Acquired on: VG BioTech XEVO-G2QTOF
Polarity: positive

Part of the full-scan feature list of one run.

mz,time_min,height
251.186,11.78,6.6e2
743.436,11.78,3.5e2
586.457,11.79,5.0e2
607.296,11.79,3.5e2
766.525,11.79,3.4e2
759.398,11.79,4.1e2
182.192,11.80,4.4e2
207.159,11.80,6.5e2
149.024,11.80,4.1e2
252.220,11.82,4.4e2
149.026,11.82,4.2e2
382.318,11.82,6.1e2
174.129,11.83,5.1e2
188.959,11.83,7.0e2
207.160,11.83,7.1e2
103.132,11.83,3.8e2
245.119,11.83,5.0e2
130.162,11.83,4.8e2
158.098,11.84,4.1e2
607.292,11.84,3.4e2
149.024,11.84,3.4e2
245.116,11.85,6.2e2
215.126,11.85,5.2e2
338.344,11.85,6.4e2
188.960,11.85,4.3e2
391.283,11.86,3.9e2
85.077,11.86,4.5e2
251.187,11.87,6.8e2
103.132,11.87,4.4e2
279.095,11.87,8.2e2
149.932,11.87,6.1e2
251.188,11.88,6.4e2
158.096,11.88,4.4e2
130.161,11.88,5.3e2
170.096,11.88,5.6e2
182.191,11.88,4.9e2
174.127,11.88,4.7e2
85.077,11.88,5.5e2
158.098,11.89,4.0e2
207.159,11.89,5.6e2
130.158,11.89,3.6e2
215.129,11.89,3.4e2
252.221,11.89,4.0e2
251.188,11.90,5.3e2
338.347,11.90,3.5e2
207.161,11.91,7.0e2
245.114,11.91,4.3e2
174.128,11.91,4.3e2
382.323,11.92,5.6e2
88.077,11.92,5.3e2
338.339,11.92,5.0e2
171.151,11.92,6.8e2
252.219,11.93,4.0e2
382.314,11.93,4.6e2
174.131,11.94,3.5e2
207.161,11.94,8.6e2
338.345,11.94,3.5e2
114.092,11.96,5.5e2
130.160,11.97,5.4e2
102.092,11.97,4.6e2
149.935,11.97,3.7e2
251.187,11.98,6.8e2
174.128,11.98,3.9e2
103.132,11.98,4.8e2
245.114,11.98,4.4e2
182.192,11.98,3.9e2
419.317,12.00,7.1e2
338.342,12.00,6.2e2
245.117,12.00,6.0e2
382.319,12.01,3.9e2
174.126,12.01,3.8e2
252.219,12.01,4.2e2
215.127,12.01,3.8e2
85.077,12.02,4.8e2
149.024,12.02,3.9e2
251.186,12.03,5.7e2
170.096,12.03,4.6e2
85.078,12.03,4.1e2
215.127,12.04,3.4e2
174.128,12.04,5.6e2
190.959,12.04,5.8e2
419.314,12.04,5.0e2
174.130,12.05,3.5e2
171.150,12.06,6.8e2
382.318,12.06,6.0e2
114.092,12.07,3.5e2
102.096,12.07,3.5e2
245.119,12.07,4.0e2
251.185,12.08,6.7e2
226.182,12.08,4.0e2
193.161,12.08,3.5e2
103.132,12.09,3.5e2
174.129,12.09,4.5e2
103.134,12.10,3.5e2
228.200,12.10,3.9e2
245.116,12.11,5.7e2
103.131,12.11,3.6e2
158.097,12.11,5.7e2
382.316,12.11,4.5e2
170.097,12.12,4.9e2
149.024,12.12,3.7e2
228.196,12.12,5.7e2
103.133,12.12,3.5e2
338.316,12.13,3.6e2
187.127,12.13,3.4e2
190.959,12.14,5.1e2
252.219,12.14,4.1e2
174.127,12.14,3.8e2
382.322,12.15,5.4e2
259.157,12.16,3.5e2
85.077,12.16,4.9e2
228.197,12.16,3.4e2
174.129,12.16,5.4e2
229.136,12.16,5.0e2
382.317,12.16,5.0e2
245.118,12.16,5.0e2
251.191,12.17,5.6e2
103.132,12.17,4.4e2
171.150,12.17,5.4e2
188.959,12.18,5.8e2
170.098,12.18,4.2e2
182.191,12.18,4.6e2
130.162,12.19,3.7e2
215.125,12.19,4.1e2
207.161,12.20,7.7e2
171.151,12.20,4.4e2
88.075,12.20,3.8e2
382.314,12.20,5.5e2
102.093,12.21,4.2e2
252.218,12.21,4.1e2
279.094,12.22,7.8e2
382.317,12.22,3.9e2
215.128,12.23,3.8e2
170.094,12.23,5.3e2
171.148,12.23,4.0e2
190.958,12.23,6.6e2
251.186,12.23,5.9e2
245.117,12.24,5.7e2
103.131,12.25,4.5e2
170.098,12.26,4.8e2
182.191,12.26,5.0e2
171.153,12.26,3.4e2
158.095,12.27,3.5e2
382.316,12.27,3.6e2
188.958,12.28,6.2e2
130.160,12.28,4.9e2
610.182,12.28,3.7e2
252.216,12.29,4.1e2
215.125,12.29,4.5e2
207.157,12.29,5.0e2
149.931,12.30,6.5e2
85.077,12.31,4.8e2
124.088,12.31,4.0e2
631.114,12.31,3.9e2
611.186,12.31,6.1e2
130.160,12.31,4.4e2
251.186,12.31,5.2e2
391.284,12.31,3.7e2
638.219,12.31,4.1e2
612.184,12.32,4.8e2
114.091,12.32,3.4e2
102.093,12.32,4.0e2
188.959,12.33,4.7e2
611.193,12.33,5.9e2
190.958,12.33,5.6e2
251.186,12.33,6.1e2
382.319,12.33,4.4e2
612.189,12.34,5.3e2
252.219,12.34,4.6e2
207.159,12.35,7.6e2
215.128,12.35,5.2e2
170.099,12.35,3.8e2
174.130,12.35,4.4e2
171.150,12.37,6.0e2
170.095,12.38,5.5e2
85.077,12.38,4.8e2
102.092,12.38,4.8e2
170.098,12.38,4.4e2
245.116,12.39,4.1e2
158.097,12.39,5.9e2
338.344,12.39,4.9e2
103.131,12.39,3.5e2
215.128,12.40,4.6e2
259.153,12.40,3.4e2
251.185,12.42,5.6e2
207.160,12.42,4.4e2
130.161,12.42,4.2e2
182.193,12.42,3.6e2
382.315,12.43,4.6e2
382.319,12.43,4.1e2
139.125,12.43,3.5e2
149.023,12.43,3.8e2
190.957,12.44,5.2e2
252.215,12.44,4.1e2
207.157,12.44,6.0e2
215.125,12.44,4.9e2
251.188,12.44,4.2e2
245.119,12.44,3.5e2
130.159,12.45,4.7e2
149.931,12.45,6.4e2
